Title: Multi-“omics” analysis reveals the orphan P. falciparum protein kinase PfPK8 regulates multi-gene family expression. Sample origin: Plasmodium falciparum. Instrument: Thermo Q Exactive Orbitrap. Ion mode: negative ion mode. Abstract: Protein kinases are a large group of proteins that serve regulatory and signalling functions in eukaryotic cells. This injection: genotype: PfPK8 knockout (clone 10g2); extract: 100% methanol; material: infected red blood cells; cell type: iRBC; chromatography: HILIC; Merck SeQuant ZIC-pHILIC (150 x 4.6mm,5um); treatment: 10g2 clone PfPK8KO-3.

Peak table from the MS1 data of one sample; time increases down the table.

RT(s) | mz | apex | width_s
1724 | 212.835 | 2.6e5 | 11
1724 | 462.246 | 1.8e5 | 9
1724 | 223.798 | 1.4e5 | 5
1724 | 216.830 | 1.2e5 | 9
1724 | 822.585 | 1.0e5 | 5
1724 | 127.897 | 1.0e5 | 12
1724 | 755.493 | 9.2e4 | 6
1724 | 739.359 | 8.2e4 | 5
1724 | 194.868 | 8.1e4 | 9
1725 | 115.940 | 8.3e4 | 8
1725 | 1197.895 | 7.5e4 | 15
1726 | 451.395 | 2.1e5 | 11
1726 | 225.115 | 1.3e5 | 20
1726 | 112.972 | 9.5e4 | 8
1726 | 223.145 | 8.4e4 | 14
1726 | 199.145 | 6.2e4 | 14
1726 | 987.754 | 5.6e4 | 13
1727 | 713.474 | 4.5e5 | 41
1727 | 529.324 | 9.7e4 | 8
1727 | 777.455 | 8.1e4 | 20
1727 | 474.314 | 8.1e4 | 10
1727 | 719.537 | 6.4e4 | 11
1727 | 112.994 | 3.8e5 | 6
1727 | 297.218 | 8.0e4 | 16
1727 | 394.270 | 6.0e4 | 9
1727 | 820.572 | 5.8e4 | 5
1727 | 647.465 | 5.8e4 | 7
1727 | 726.501 | 5.6e4 | 13
1727 | 767.543 | 5.3e4 | 7
1728 | 451.277 | 1.3e5 | 7
1728 | 731.543 | 1.0e5 | 38
1728 | 728.561 | 8.6e4 | 7
1728 | 288.157 | 6.9e4 | 6
1728 | 435.226 | 5.7e4 | 13
1729 | 724.500 | 6.6e4 | 9
1730 | 742.546 | 2.7e5 | 25
1731 | 227.130 | 7.7e4 | 28
1733 | 1013.778 | 1.8e5 | 99
1733 | 1012.767 | 1.2e5 | 63
1733 | 225.137 | 5.5e4 | 8
1736 | 112.994 | 3.7e5 | 8
1736 | 112.979 | 2.2e5 | 14
1736 | 114.945 | 5.2e4 | 8
1737 | 800.506 | 5.6e4 | 37
1738 | 371.219 | 8.5e4 | 32
1738 | 149.097 | 5.6e4 | 12
1739 | 112.974 | 1.8e5 | 8
1739 | 714.478 | 7.7e4 | 12
1740 | 1011.763 | 1.6e5 | 82
1740 | 828.538 | 1.3e5 | 61
1740 | 986.752 | 1.2e5 | 70
1740 | 1039.794 | 1.1e5 | 97
1740 | 747.566 | 7.5e4 | 45
1740 | 134.865 | 6.7e4 | 60
1740 | 844.510 | 5.5e4 | 50
1741 | 163.051 | 1.5e5 | 25
1742 | 163.113 | 8.8e4 | 26
1742 | 132.868 | 5.7e4 | 26
1743 | 112.977 | 3.3e5 | 5
1743 | 112.997 | 1.8e5 | 4
1745 | 229.109 | 2.7e5 | 24
1745 | 120.046 | 5.5e4 | 23
1748 | 112.976 | 2.3e5 | 18
1748 | 873.670 | 5.3e4 | 54
1751 | 213.115 | 4.3e5 | 24
1751 | 985.748 | 1.8e5 | 77
1754 | 1014.782 | 1.1e5 | 84
1754 | 714.470 | 5.1e4 | 6
1757 | 848.599 | 5.5e4 | 55
1758 | 714.479 | 5.1e4 | 9
1760 | 1040.799 | 7.0e4 | 86
1761 | 255.261 | 6.0e4 | 23
1762 | 112.977 | 2.8e5 | 31
1762 | 93.034 | 1.3e5 | 16
1765 | 1041.807 | 5.3e4 | 101
1765 | 227.177 | 5.3e4 | 30
1768 | 725.994 | 5.3e4 | 10
1771 | 112.979 | 2.0e5 | 19
1774 | 738.502 | 5.3e4 | 20
1782 | 150.002 | 8.6e4 | 16
1784 | 112.993 | 2.4e5 | 19
1784 | 112.973 | 8.1e4 | 11
1789 | 112.979 | 1.0e5 | 8
1795 | 112.977 | 2.7e5 | 19
1810 | 112.993 | 2.8e5 | 12
1811 | 255.261 | 6.0e4 | 26
1811 | 227.225 | 5.9e4 | 21
1818 | 112.977 | 2.9e5 | 19
1818 | 112.997 | 1.3e5 | 7
1819 | 149.018 | 7.0e4 | 19
1822 | 112.975 | 1.7e5 | 20
1832 | 112.999 | 5.8e4 | 6
1833 | 112.992 | 1.8e5 | 7
1837 | 112.997 | 1.3e5 | 14
1840 | 112.979 | 1.5e5 | 13
1843 | 112.993 | 2.6e5 | 22
1844 | 742.549 | 5.2e4 | 6
1850 | 742.539 | 6.1e4 | 23
1851 | 112.976 | 2.8e5 | 4
1873 | 112.975 | 1.2e5 | 18
1874 | 96.970 | 1.5e5 | 31
1875 | 112.972 | 6.8e4 | 5
1876 | 112.993 | 1.8e5 | 4
1884 | 112.994 | 2.5e5 | 26
1884 | 112.977 | 2.5e5 | 10
1891 | 112.994 | 2.0e5 | 9
1898 | 112.997 | 1.4e5 | 13
